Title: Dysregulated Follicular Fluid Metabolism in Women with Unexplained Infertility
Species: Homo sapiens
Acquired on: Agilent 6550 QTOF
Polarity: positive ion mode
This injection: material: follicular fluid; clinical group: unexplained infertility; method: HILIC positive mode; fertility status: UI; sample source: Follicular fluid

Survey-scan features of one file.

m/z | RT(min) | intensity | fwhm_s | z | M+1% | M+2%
222.0773 | 9.64 | 2.9e3 | 250 | - | - | -
720.7435 | 9.64 | 2.7e3 | 181 | - | - | -
245.0927 | 9.64 | 2.7e3 | 98 | - | - | -
182.0800 | 9.64 | 2.1e3 | 136 | - | - | -
349.1229 | 9.64 | 2.1e3 | 23 | - | - | -
260.0921 | 9.64 | 2.0e3 | 48 | - | - | -
132.9712 | 9.64 | 1.7e3 | 123 | - | - | -
251.0732 | 9.64 | 1.7e3 | 98 | - | - | -
287.0520 | 9.64 | 1.4e3 | 113 | - | - | -
460.1108 | 9.64 | 1.4e3 | 32 | - | - | -
438.1289 | 9.64 | 1.4e3 | 28 | - | - | -
225.1304 | 9.64 | 1.4e3 | 36 | - | - | -
728.5819 | 9.64 | 1.2e3 | 107 | - | - | -
540.7673 | 9.64 | 1.0e3 | 60 | - | - | -
464.1872 | 9.70 | 2.4e3 | 44 | - | - | -
438.2039 | 9.70 | 1.6e3 | 43 | - | - | -
408.1955 | 9.70 | 1.6e3 | 142 | - | - | -
325.1755 | 9.70 | 1.6e3 | 33 | - | - | -
698.7575 | 9.70 | 1.4e3 | 150 | - | - | -
144.0781 | 9.70 | 1.4e3 | 36 | - | - | -
469.2456 | 9.70 | 1.3e3 | 124 | - | - | -
382.1973 | 9.78 | 2.6e3 | 154 | - | - | -
638.7451 | 9.78 | 1.9e3 | 186 | - | - | -
758.7006 | 9.78 | 1.6e3 | 160 | - | - | -
401.1813 | 9.78 | 1.5e3 | 126 | - | - | -
551.2804 | 9.78 | 1.2e3 | 24 | - | - | -
722.7207 | 9.78 | 1.2e3 | 93 | - | - | -
294.0888 | 9.84 | 5.3e3 | 36 | - | - | -
432.1494 | 9.84 | 1.5e3 | 138 | - | - | -
162.0573 | 9.84 | 1.3e3 | 95 | - | - | -
860.6596 | 9.84 | 1.3e3 | 118 | - | - | -
460.3287 | 9.84 | 1.1e3 | 64 | - | - | -
772.6064 | 9.84 | 1.1e3 | 118 | - | - | -
620.2944 | 9.91 | 6.2e3 | 16 | - | - | -
187.1052 | 9.91 | 4.0e3 | 25 | - | - | -
266.1174 | 9.91 | 3.9e3 | 45 | - | - | -
340.1878 | 9.91 | 2.9e3 | 24 | - | - | -
452.1882 | 9.91 | 2.6e3 | 33 | - | - | -
334.1422 | 9.91 | 2.3e3 | 41 | - | - | -
449.2366 | 9.91 | 1.3e3 | 25 | - | - | -
133.0613 | 9.91 | 1.2e3 | 77 | - | - | -
290.2653 | 9.91 | 1.2e3 | 33 | - | - | -
294.1511 | 9.97 | 7.9e3 | 29 | - | - | -
276.1429 | 9.97 | 4.8e3 | 44 | - | - | -
258.1308 | 9.97 | 1.2e3 | 20 | - | - | -
124.0379 | 10.06 | 4.2e3 | 41 | - | - | -
391.2802 | 10.06 | 2.4e3 | 171 | - | - | -
339.1920 | 10.06 | 1.8e3 | 53 | - | - | -
578.8003 | 10.06 | 1.5e3 | 138 | - | - | -
132.1000 | 10.06 | 1.4e3 | 44 | - | - | -
419.3114 | 10.11 | 4.7e3 | 132 | 1 | 34 | -
622.3103 | 10.11 | 4.4e3 | 22 | 1 | 37 | -
271.0998 | 10.11 | 2.5e3 | 159 | - | - | -
518.7872 | 10.19 | 2.7e3 | 209 | - | - | -
752.6863 | 10.19 | 1.4e3 | 68 | - | - | -
976.6314 | 10.19 | 9.9e2 | 37 | - | - | -
736.7172 | 10.25 | 3.6e3 | 128 | - | - | -
570.2061 | 10.25 | 3.4e3 | 21 | - | - | -
200.0719 | 10.25 | 1.8e3 | 137 | - | - | -
834.6921 | 10.25 | 1.7e3 | 114 | - | - | -
152.0429 | 10.25 | 1.5e3 | 24 | - | - | -
856.6751 | 10.25 | 1.5e3 | 112 | - | - | -
175.1458 | 10.25 | 1.4e3 | 45 | - | - | -
954.6495 | 10.25 | 1.4e3 | 100 | - | - | -
932.6672 | 10.25 | 1.3e3 | 93 | - | - | -
948.6364 | 10.25 | 1.1e3 | 60 | - | - | -
276.9695 | 10.33 | 1.8e3 | 242 | - | - | -
828.6781 | 10.33 | 1.5e3 | 99 | - | - | -
416.8764 | 10.33 | 1.3e3 | 57 | - | - | -
147.0089 | 10.33 | 9.4e2 | 39 | - | - | -
458.8437 | 10.39 | 4.5e3 | 236 | - | - | -
594.7770 | 10.39 | 4.4e3 | 175 | - | - | -
398.8313 | 10.39 | 4.1e3 | 191 | - | - | -
316.1724 | 10.39 | 3.1e3 | 24 | - | - | -
162.0626 | 10.39 | 1.7e3 | 92 | - | - | -
361.0960 | 10.39 | 1.4e3 | 49 | - | - | -
790.7250 | 10.39 | 9.4e2 | 40 | - | - | -
178.9934 | 10.39 | 8.2e2 | 24 | - | - | -
498.8017 | 10.39 | 7.5e2 | 28 | - | - | -
161.0441 | 10.46 | 5.9e3 | 85 | - | - | -
147.0462 | 10.46 | 4.0e3 | 93 | - | - | -
714.7324 | 10.46 | 3.2e3 | 138 | - | - | -
179.0545 | 10.46 | 2.4e3 | 99 | - | - | -
137.0071 | 10.46 | 2.0e3 | 90 | - | - | -
115.0196 | 10.46 | 1.6e3 | 80 | - | - | -
412.9022 | 10.46 | 1.4e3 | 182 | - | - | -
392.8177 | 10.46 | 1.2e3 | 60 | - | - | -
203.0504 | 10.46 | 1.2e3 | 36 | - | - | -
850.6615 | 10.46 | 1.1e3 | 48 | - | - | -
246.2400 | 10.46 | 9.5e2 | 29 | - | - | -
400.1270 | 10.46 | 8.8e2 | 27 | - | - | -
636.7342 | 10.46 | 8.7e2 | 29 | - | - | -
616.7606 | 10.52 | 5.7e3 | 133 | - | - | -
402.2087 | 10.52 | 5.1e3 | 19 | - | - | -
572.7947 | 10.52 | 4.8e3 | 210 | - | - | -
176.9598 | 10.52 | 3.8e3 | 57 | - | - | -
692.7501 | 10.52 | 2.9e3 | 171 | - | - | -
316.9042 | 10.52 | 2.7e3 | 390 | - | - | -
141.0350 | 10.52 | 2.4e3 | 72 | - | - | -
436.8622 | 10.52 | 2.2e3 | 419 | - | - | -
314.9285 | 10.52 | 2.1e3 | 165 | - | - | -
396.9273 | 10.52 | 1.7e3 | 220 | - | - | -
730.7025 | 10.52 | 1.7e3 | 171 | - | - | -
904.6763 | 10.52 | 1.7e3 | 208 | - | - | -
377.1116 | 10.52 | 1.7e3 | 112 | - | - | -
403.2067 | 10.52 | 1.6e3 | 16 | - | - | -
358.8356 | 10.52 | 1.6e3 | 159 | - | - | -
118.0003 | 10.52 | 1.5e3 | 61 | - | - | -
359.1009 | 10.52 | 1.4e3 | 39 | - | - | -
136.9293 | 10.52 | 1.2e3 | 24 | - | - | -
158.9492 | 10.52 | 1.2e3 | 27 | - | - | -
235.0036 | 10.52 | 1.1e3 | 44 | - | - | -
292.9469 | 10.59 | 5.3e3 | 303 | - | - | -
136.0109 | 10.59 | 4.0e3 | 77 | - | - | -
256.8872 | 10.59 | 3.8e3 | 212 | - | - | -
338.8860 | 10.59 | 2.9e3 | 241 | - | - | -
327.0657 | 10.59 | 2.8e3 | 32 | - | - | -
253.0125 | 10.59 | 2.5e3 | 322 | - | - | -
403.0801 | 10.59 | 2.1e3 | 20 | - | - | -
236.9261 | 10.59 | 1.8e3 | 40 | - | - | -
256.9249 | 10.59 | 1.0e3 | 16 | - | - | -
635.1345 | 10.59 | 9.6e2 | 35 | - | - | -
496.8029 | 10.65 | 8.7e3 | 177 | - | - | -
474.8207 | 10.65 | 7.7e3 | 200 | - | - | -
452.8391 | 10.65 | 7.0e3 | 294 | - | - | -
129.0536 | 10.65 | 2.7e3 | 31 | - | - | -
278.8768 | 10.65 | 1.9e3 | 121 | - | - | -
305.0842 | 10.65 | 1.8e3 | 27 | - | - | -
512.7743 | 10.65 | 1.6e3 | 189 | - | - | -
430.1367 | 10.65 | 1.4e3 | 40 | - | - | -
632.7310 | 10.65 | 1.4e3 | 171 | - | - | -
161.0247 | 10.65 | 1.3e3 | 57 | - | - | -
293.0440 | 10.65 | 1.1e3 | 66 | - | - | -
734.7088 | 10.65 | 1.0e3 | 53 | - | - | -
416.1220 | 10.65 | 9.6e2 | 24 | - | - | -
328.1357 | 10.73 | 9.8e3 | 28 | 1 | 19 | -
131.0143 | 10.73 | 9.0e3 | 94 | 1 | 12 | -
151.0403 | 10.73 | 6.2e3 | 126 | - | - | -
133.0296 | 10.73 | 5.3e3 | 141 | - | - | -
163.0410 | 10.73 | 3.9e3 | 99 | - | - | -
390.9232 | 10.73 | 3.0e3 | 286 | - | - | -
278.1201 | 10.73 | 2.4e3 | 97 | - | - | -
374.9458 | 10.73 | 1.9e3 | 325 | - | - | -
670.7695 | 10.73 | 1.9e3 | 186 | - | - | -
708.7207 | 10.73 | 1.8e3 | 156 | - | - | -
812.7099 | 10.73 | 1.8e3 | 133 | - | - | -
113.0034 | 10.73 | 1.3e3 | 52 | - | - | -
129.0350 | 10.73 | 1.2e3 | 44 | - | - | -
120.0108 | 10.73 | 1.1e3 | 55 | - | - | -
260.8603 | 10.73 | 1.0e3 | 64 | - | - | -
534.7544 | 10.73 | 9.3e2 | 28 | - | - | -
602.7656 | 10.73 | 9.2e2 | 49 | - | - | -
275.0324 | 10.73 | 8.7e2 | 24 | - | - | -
634.4463 | 10.73 | 8.3e2 | 35 | - | - | -
256.2608 | 10.73 | 7.7e2 | 36 | - | - | -
674.8930 | 10.73 | 7.3e2 | 28 | - | - | -
114.0535 | 10.79 | 9.6e3 | 25 | - | - | -
112.0747 | 10.79 | 9.2e3 | 67 | - | - | -
127.0847 | 10.79 | 9.0e3 | 25 | - | - | -
110.0588 | 10.79 | 8.9e3 | 33 | - | - | -
161.0601 | 10.79 | 8.5e3 | 126 | - | - | -
237.0238 | 10.79 | 4.9e3 | 137 | - | - | -
194.9709 | 10.79 | 3.7e3 | 318 | - | - | -
193.0517 | 10.79 | 2.7e3 | 81 | - | - | -
147.1105 | 10.79 | 2.3e3 | 16 | - | - | -
171.0464 | 10.79 | 2.3e3 | 78 | - | - | -
145.0296 | 10.79 | 1.8e3 | 103 | - | - | -
213.1205 | 10.79 | 1.8e3 | 53 | - | - | -
132.9929 | 10.79 | 1.0e3 | 36 | - | - | -
668.8792 | 10.79 | 9.6e2 | 24 | - | - | -
199.0768 | 10.79 | 8.6e2 | 36 | - | - | -
119.0145 | 10.84 | 5.4e3 | 94 | - | - | -
173.0612 | 10.84 | 4.1e3 | 77 | - | - | -
217.1150 | 10.84 | 3.1e3 | 15 | - | - | -
187.0753 | 10.84 | 2.2e3 | 129 | - | - | -
610.7461 | 10.84 | 2.0e3 | 177 | - | - | -
135.0465 | 10.84 | 2.0e3 | 126 | - | - | -
318.9013 | 10.84 | 1.4e3 | 171 | - | - | -
175.0397 | 10.84 | 1.4e3 | 94 | - | - | -
926.6528 | 10.84 | 1.2e3 | 113 | - | - | -
105.9522 | 10.92 | 3.3e3 | 246 | - | - | -
219.0971 | 10.92 | 2.2e3 | 25 | - | - | -
103.0195 | 10.92 | 1.4e3 | 74 | - | - | -
139.0844 | 10.92 | 1.3e3 | 31 | - | - | -
281.0295 | 10.92 | 1.2e3 | 15 | - | - | -
460.8404 | 10.92 | 9.8e2 | 40 | - | - | -
320.0318 | 10.98 | 8.5e3 | 12 | - | - | -
310.1446 | 10.98 | 6.3e3 | 33 | - | - | -
252.0851 | 10.98 | 4.1e3 | 72 | - | - | -
304.1724 | 10.98 | 3.3e3 | 36 | - | - | -
155.0797 | 10.98 | 2.2e3 | 54 | - | - | -
233.1190 | 10.98 | 1.5e3 | 85 | - | - | -
179.0796 | 10.98 | 1.3e3 | 44 | - | - | -
211.0703 | 11.07 | 2.0e3 | 39 | - | - | -
152.0476 | 11.07 | 2.0e3 | 183 | - | - | -
233.0826 | 11.07 | 1.7e3 | 167 | - | - | -
162.0660 | 11.07 | 1.7e3 | 84 | - | - | -
326.1239 | 11.07 | 1.6e3 | 88 | - | - | -
686.7385 | 11.07 | 1.5e3 | 177 | - | - | -
367.1608 | 11.07 | 1.4e3 | 25 | - | - | -
